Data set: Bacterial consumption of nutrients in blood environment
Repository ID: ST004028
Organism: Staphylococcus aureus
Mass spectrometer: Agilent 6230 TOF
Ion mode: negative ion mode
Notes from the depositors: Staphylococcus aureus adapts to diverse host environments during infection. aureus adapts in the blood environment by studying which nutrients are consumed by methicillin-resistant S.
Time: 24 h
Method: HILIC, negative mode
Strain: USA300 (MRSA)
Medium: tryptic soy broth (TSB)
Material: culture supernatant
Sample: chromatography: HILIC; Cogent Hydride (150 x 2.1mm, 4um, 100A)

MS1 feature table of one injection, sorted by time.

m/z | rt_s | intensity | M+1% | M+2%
374.905 | 374 | 1.2e4 | - | -
180.052 | 374 | 9.1e3 | - | -
265.129 | 374 | 7.4e3 | - | -
745.481 | 374 | 6.2e3 | 61 | -
532.075 | 374 | 5.7e3 | - | -
581.525 | 375 | 2.1e4 | 46 | 14
646.856 | 375 | 1.7e4 | - | -
510.880 | 375 | 1.5e4 | - | -
362.204 | 375 | 7.2e3 | - | -
129.975 | 376 | 1.9e4 | - | -
714.843 | 376 | 1.5e4 | - | -
442.893 | 376 | 1.4e4 | - | -
170.943 | 376 | 1.4e4 | - | -
220.072 | 376 | 1.4e4 | - | -
312.100 | 376 | 1.1e4 | - | -
352.161 | 376 | 1.1e4 | - | -
380.089 | 376 | 8.7e3 | - | -
362.202 | 376 | 7.8e3 | - | -
699.477 | 376 | 7.3e3 | - | -
251.100 | 376 | 7.0e3 | - | -
280.100 | 376 | 5.9e3 | - | -
376.904 | 376 | 5.7e3 | - | -
337.150 | 376 | 5.3e3 | - | -
102.956 | 377 | 3.1e4 | - | -
578.868 | 377 | 1.8e4 | 18 | 38
177.066 | 377 | 1.1e4 | - | -
512.879 | 377 | 6.6e3 | - | -
142.979 | 377 | 6.3e3 | - | -
505.331 | 379 | 1.5e4 | 39 | -
459.326 | 379 | 1.5e4 | 39 | -
137.968 | 379 | 5.9e3 | - | -
242.101 | 379 | 5.6e3 | - | -
61.988 | 380 | 2.3e4 | - | -
86.986 | 380 | 1.3e4 | - | -
57.976 | 380 | 1.1e4 | - | -
154.035 | 380 | 6.3e3 | - | -
444.891 | 380 | 5.9e3 | - | -
196.025 | 380 | 5.2e3 | - | -
111.886 | 381 | 5.9e3 | - | -
1066.927 | 381 | 5.8e3 | - | -
240.088 | 381 | 5.2e3 | - | -
84.009 | 382 | 9.9e3 | - | -
677.544 | 382 | 7.9e3 | - | -
573.318 | 382 | 6.8e3 | - | -
784.830 | 382 | 5.4e3 | - | -
127.015 | 382 | 5.2e3 | - | -
649.512 | 383 | 2.6e4 | 48 | 12
248.039 | 383 | 1.4e4 | - | -
226.071 | 383 | 5.6e3 | - | -
1065.925 | 384 | 1.4e4 | - | -
197.962 | 384 | 7.7e3 | - | -
172.022 | 385 | 8.3e3 | - | -
134.918 | 385 | 6.4e3 | - | -
155.873 | 385 | 5.3e3 | - | -
134.865 | 386 | 3.8e4 | - | -
115.920 | 386 | 1.6e4 | - | -
136.863 | 386 | 1.4e4 | - | -
640.183 | 386 | 1.0e4 | 35 | -
550.213 | 386 | 9.2e3 | 37 | -
572.195 | 387 | 1.5e4 | 31 | -
116.927 | 387 | 8.6e3 | - | -
708.171 | 387 | 5.6e3 | 39 | -
132.867 | 388 | 3.4e4 | - | -
237.984 | 388 | 1.6e4 | - | -
133.923 | 388 | 1.2e4 | - | -
142.927 | 388 | 1.1e4 | - | -
625.334 | 388 | 7.4e3 | 50 | -
586.134 | 388 | 6.5e3 | - | -
496.166 | 388 | 5.4e3 | - | -
518.148 | 389 | 5.2e3 | - | -
145.923 | 391 | 2.3e4 | - | -
146.923 | 392 | 8.3e3 | - | -
369.138 | 392 | 5.5e3 | - | -
218.935 | 395 | 1.6e4 | - | -
216.933 | 396 | 2.0e4 | - | -
726.509 | 396 | 7.7e3 | - | -
130.929 | 398 | 6.4e3 | - | -
182.984 | 398 | 6.2e3 | - | -
740.491 | 399 | 1.1e4 | - | -
915.594 | 400 | 1.9e4 | 52 | 25
141.923 | 400 | 6.6e3 | - | -
808.833 | 401 | 1.1e4 | - | -
876.822 | 401 | 6.8e3 | 28 | -
617.153 | 401 | 6.1e3 | 35 | -
740.846 | 402 | 1.4e4 | - | -
154.975 | 403 | 7.3e3 | - | -
604.870 | 404 | 2.0e4 | - | -
549.167 | 404 | 7.7e3 | - | -
1038.000 | 404 | 6.3e3 | - | -
118.050 | 405 | 1.7e4 | - | -
186.037 | 405 | 1.6e4 | - | -
182.983 | 405 | 5.7e3 | - | -
730.818 | 405 | 5.2e3 | - | -
254.025 | 406 | 7.6e3 | - | -
204.970 | 406 | 6.6e3 | - | -
441.053 | 406 | 5.4e3 | - | -
672.858 | 407 | 1.7e4 | - | -
413.109 | 407 | 5.7e3 | - | -
563.182 | 408 | 7.6e3 | 40 | -
594.843 | 408 | 5.6e3 | - | -
526.855 | 409 | 5.5e3 | - | -
111.884 | 409 | 5.2e3 | - | -
536.883 | 411 | 2.1e4 | - | -
468.896 | 411 | 2.0e4 | - | -
400.908 | 416 | 2.3e4 | 11 | 13
157.011 | 416 | 5.2e3 | - | -
756.820 | 417 | 9.0e3 | 28 | 32
205.081 | 417 | 6.5e3 | - | -
301.150 | 418 | 2.2e4 | 17 | -
688.832 | 418 | 1.1e4 | - | -
243.059 | 419 | 2.4e4 | - | -
311.046 | 419 | 1.3e4 | - | -
364.132 | 419 | 9.5e3 | - | -
304.033 | 419 | 5.7e3 | - | -
379.122 | 420 | 3.0e4 | 19 | -
620.844 | 420 | 1.2e4 | 19 | 23
824.808 | 420 | 7.3e3 | - | -
265.128 | 420 | 6.8e3 | - | -
652.368 | 420 | 6.0e3 | 42 | -
313.097 | 421 | 1.7e4 | 22 | -
373.066 | 421 | 1.2e4 | - | -
617.274 | 421 | 7.0e3 | - | -
1021.696 | 421 | 6.5e3 | - | -
381.085 | 422 | 3.7e4 | 19 | 9
305.078 | 422 | 2.2e4 | 19 | 10
688.328 | 422 | 1.2e4 | 42 | 15
396.126 | 422 | 9.6e3 | - | -
617.277 | 422 | 7.0e3 | - | -
267.092 | 422 | 6.9e3 | - | -
756.316 | 422 | 5.3e3 | 59 | -
279.070 | 423 | 3.5e4 | - | -
211.082 | 423 | 2.7e4 | - | -
345.175 | 423 | 7.6e3 | - | -
239.089 | 423 | 6.3e3 | - | -
405.139 | 424 | 1.8e4 | - | -
349.170 | 424 | 1.6e4 | - | -
511.256 | 424 | 1.4e4 | 20 | -
552.857 | 424 | 1.2e4 | - | -
666.345 | 424 | 1.1e4 | 44 | -
718.374 | 424 | 9.0e3 | 28 | -
704.807 | 424 | 8.4e3 | - | -
165.075 | 424 | 7.3e3 | - | -
772.794 | 424 | 7.2e3 | - | -
417.159 | 424 | 7.0e3 | - | -
840.782 | 424 | 5.2e3 | - | -
420.150 | 425 | 2.9e4 | 21 | -
337.151 | 425 | 2.2e4 | 22 | -
332.921 | 425 | 2.2e4 | - | -
306.155 | 425 | 1.7e4 | - | -
650.387 | 425 | 1.7e4 | 36 | -
416.882 | 425 | 1.6e4 | - | -
484.869 | 425 | 1.2e4 | - | -
226.080 | 425 | 1.1e4 | - | -
636.819 | 425 | 1.1e4 | - | -
568.831 | 425 | 1.1e4 | - | -
788.770 | 425 | 5.8e3 | - | -
352.161 | 426 | 4.2e4 | 16 | -
348.895 | 426 | 2.1e4 | - | -
349.111 | 426 | 1.3e4 | - | -
500.844 | 426 | 1.2e4 | - | -
205.075 | 426 | 1.1e4 | - | -
281.124 | 426 | 9.6e3 | - | -
442.227 | 426 | 9.4e3 | - | -
652.793 | 426 | 8.7e3 | - | -
720.780 | 426 | 8.1e3 | - | -
804.741 | 426 | 7.7e3 | - | -
442.170 | 426 | 6.5e3 | - | -
389.218 | 426 | 6.2e3 | - | -
432.856 | 427 | 1.4e4 | - | -
584.805 | 427 | 9.0e3 | - | -
668.766 | 427 | 9.0e3 | - | -
736.754 | 427 | 8.3e3 | - | -
820.715 | 427 | 6.5e3 | - | -
148.051 | 427 | 6.0e3 | - | -
705.304 | 427 | 5.7e3 | 42 | -
516.818 | 428 | 1.4e4 | - | -
600.779 | 428 | 1.2e4 | - | -
752.728 | 428 | 7.7e3 | - | -
364.869 | 429 | 2.5e4 | - | -
448.830 | 429 | 2.0e4 | 12 | -
366.868 | 429 | 7.2e3 | - | -
405.014 | 429 | 6.8e3 | - | -
786.680 | 429 | 6.0e3 | - | -
936.625 | 429 | 5.9e3 | - | -
770.703 | 429 | 5.3e3 | - | -
854.667 | 429 | 5.3e3 | - | -
321.052 | 430 | 2.3e4 | 14 | 19
466.803 | 430 | 6.9e3 | - | -
602.778 | 430 | 5.6e3 | - | -
920.653 | 430 | 5.3e3 | - | -
684.741 | 431 | 1.1e4 | 25 | 56
282.906 | 432 | 6.0e3 | - | -
266.004 | 433 | 9.5e3 | - | -
618.752 | 433 | 6.7e3 | - | -
158.044 | 434 | 5.5e3 | - | -
114.055 | 435 | 1.9e4 | - | -
182.044 | 435 | 1.6e4 | - | -
198.016 | 435 | 1.3e4 | - | -
250.028 | 435 | 7.2e3 | - | -
160.060 | 435 | 5.5e3 | - | -
